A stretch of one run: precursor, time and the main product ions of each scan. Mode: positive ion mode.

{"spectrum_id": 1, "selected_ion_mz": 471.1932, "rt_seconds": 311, "Mz": [83.0814, 105.0357, 137.0907, 154.0723, 163.0444, 165.0961, 189.1164, 209.0469, 223.0660, 228.0734, 233.0759, 243.1528, 245.0684, 245.1377, 259.0883, 261.1100, 262.1148, 263.0760, 267.1124, 280.9053, 283.0219, 283.0791, 285.1104, 296.0711, 301.0928, 303.0539, 332.0362, 337.1036], "relInt": [60, 66, 56, 66, 63, 61, 81, 97, 61, 85, 185, 58, 62, 102, 65, 999, 222, 100, 57, 73, 66, 75, 66, 56, 140, 63, 56, 59]}

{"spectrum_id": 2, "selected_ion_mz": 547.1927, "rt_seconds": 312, "Mz": [151.0738, 233.0779, 234.0818, 337.1033, 338.1084, 339.1093], "relInt": [23, 120, 27, 999, 138, 34]}

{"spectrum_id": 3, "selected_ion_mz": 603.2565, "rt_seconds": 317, "Mz": [77.0615, 95.0498, 149.0587, 157.0841, 173.1143, 201.1271, 221.0599, 233.0746, 261.1103, 262.1142, 263.1208, 263.1463, 311.1519, 325.1596, 332.1073, 335.1123, 337.1049, 351.1977, 361.2010, 365.1359, 366.1378, 367.1371, 370.1451, 391.7031, 397.0609, 446.8281, 590.3120, 600.4377], "relInt": [43, 27, 35, 29, 30, 28, 24, 24, 315, 50, 53, 25, 24, 29, 38, 27, 208, 30, 24, 999, 224, 40, 33, 26, 30, 37, 25, 25]}

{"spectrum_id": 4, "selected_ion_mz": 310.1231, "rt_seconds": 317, "Mz": [79.0594, 86.9902, 95.0494, 100.0228, 101.0256, 102.9854, 103.0562, 111.0107, 116.0159, 117.0166, 118.0330, 119.0902, 121.0982, 134.0387, 143.0522, 145.0395, 145.0997, 147.9827, 163.0698, 166.9567, 166.9937, 180.9919, 191.9986, 204.8990, 217.0757, 254.1037, 261.1514, 267.0458], "relInt": [72, 209, 78, 227, 66, 57, 80, 58, 999, 127, 364, 56, 66, 62, 56, 81, 58, 86, 64, 785, 57, 72, 62, 59, 69, 56, 56, 92]}

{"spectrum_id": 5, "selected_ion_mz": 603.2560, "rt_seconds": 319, "Mz": [141.0637, 173.1310, 200.1145, 212.1840, 215.1304, 225.1404, 231.0940, 261.1075, 262.1079, 265.0628, 289.1425, 293.1689, 293.2021, 295.0244, 337.1083, 363.1679, 365.1341, 366.1389, 367.1103, 367.2039, 368.1210, 389.1835, 400.4735, 458.4786, 465.4911, 481.1562, 489.9983, 601.2400], "relInt": [27, 22, 24, 26, 22, 22, 29, 281, 31, 21, 62, 32, 22, 25, 122, 21, 999, 179, 88, 21, 25, 23, 30, 30, 30, 26, 26, 22]}

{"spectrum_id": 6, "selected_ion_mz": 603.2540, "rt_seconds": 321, "Mz": [141.0729, 149.0575, 149.1337, 201.1493, 205.1238, 207.1358, 209.1124, 233.0679, 243.1033, 259.0975, 261.1105, 289.1428, 324.0688, 329.0353, 333.0046, 337.1032, 364.2091, 365.1361, 366.1425, 367.1098, 367.1394, 367.1979, 386.0291, 448.0970, 494.4205, 515.2641, 559.1006, 601.3223], "relInt": [23, 42, 29, 31, 22, 36, 27, 52, 22, 34, 234, 22, 23, 24, 34, 46, 25, 999, 104, 85, 60, 25, 24, 27, 23, 24, 28, 25]}

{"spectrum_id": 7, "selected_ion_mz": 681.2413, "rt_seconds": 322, "Mz": [337.1027, 338.1074, 365.1347, 366.1397, 367.1393], "relInt": [449, 89, 999, 167, 59]}

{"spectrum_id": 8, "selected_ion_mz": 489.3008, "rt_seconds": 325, "Mz": [99.0430, 105.0323, 111.0807, 161.0937, 201.0589, 201.1407, 206.0374, 207.1103, 251.1326, 260.1386, 261.0462, 261.1107, 276.1227, 278.1781, 284.0610, 287.0705, 293.1349, 299.1411, 300.1795, 301.9306, 323.0980, 333.0482, 337.0984, 363.0594, 393.0576, 443.1119, 487.3228, 489.3003], "relInt": [65, 71, 71, 63, 61, 64, 73, 65, 67, 76, 77, 98, 60, 65, 72, 60, 68, 60, 64, 62, 69, 62, 63, 96, 70, 72, 71, 999]}

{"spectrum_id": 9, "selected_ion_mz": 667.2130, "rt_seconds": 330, "Mz": [227.1443, 337.1036, 338.1063, 353.0983, 354.1026, 355.1006, 365.1346, 549.2241, 609.2527, 610.2589], "relInt": [57, 522, 106, 999, 192, 52, 22, 30, 94, 22]}

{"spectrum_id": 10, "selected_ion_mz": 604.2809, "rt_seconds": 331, "Mz": [95.0497, 131.0746, 133.0846, 143.0692, 144.0925, 168.0860, 171.1216, 188.1106, 194.1021, 213.1795, 216.1254, 227.1423, 261.1100, 262.1116, 275.1481, 287.1630, 291.1172, 293.1761, 324.6841, 337.1134, 350.0436, 353.0980, 365.1355, 366.1398, 367.1436, 384.1113, 458.1397, 526.9968], "relInt": [45, 40, 45, 37, 38, 40, 41, 42, 37, 36, 45, 151, 192, 45, 42, 69, 52, 58, 42, 47, 43, 106, 999, 335, 60, 39, 37, 37]}

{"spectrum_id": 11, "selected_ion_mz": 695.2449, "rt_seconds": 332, "Mz": [337.1044, 353.0976, 354.1011, 355.0957, 365.1345, 366.1382, 367.1352], "relInt": [35, 758, 126, 26, 999, 202, 42]}

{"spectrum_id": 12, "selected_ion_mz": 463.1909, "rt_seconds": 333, "Mz": [105.0733, 147.0759, 149.0594, 162.0965, 199.0764, 201.1229, 233.0761, 234.0809, 235.0196, 240.1113, 243.0799, 251.1200, 261.1144, 263.0600, 275.0595, 279.0949, 289.1367, 295.0829, 301.0925, 315.1256, 337.1328, 347.1135, 348.1080, 377.2375, 381.4446, 413.1573, 424.0565, 463.1914], "relInt": [100, 88, 75, 80, 82, 79, 71, 125, 81, 61, 95, 97, 62, 64, 66, 79, 81, 74, 61, 96, 88, 81, 62, 67, 61, 81, 72, 999]}

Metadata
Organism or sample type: Homo sapiens
Mass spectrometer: maXis
Study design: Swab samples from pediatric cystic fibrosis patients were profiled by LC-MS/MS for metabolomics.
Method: maXis LC-MS/MS
Clinical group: pediatric cystic fibrosis
Study: Pediatric CF samples
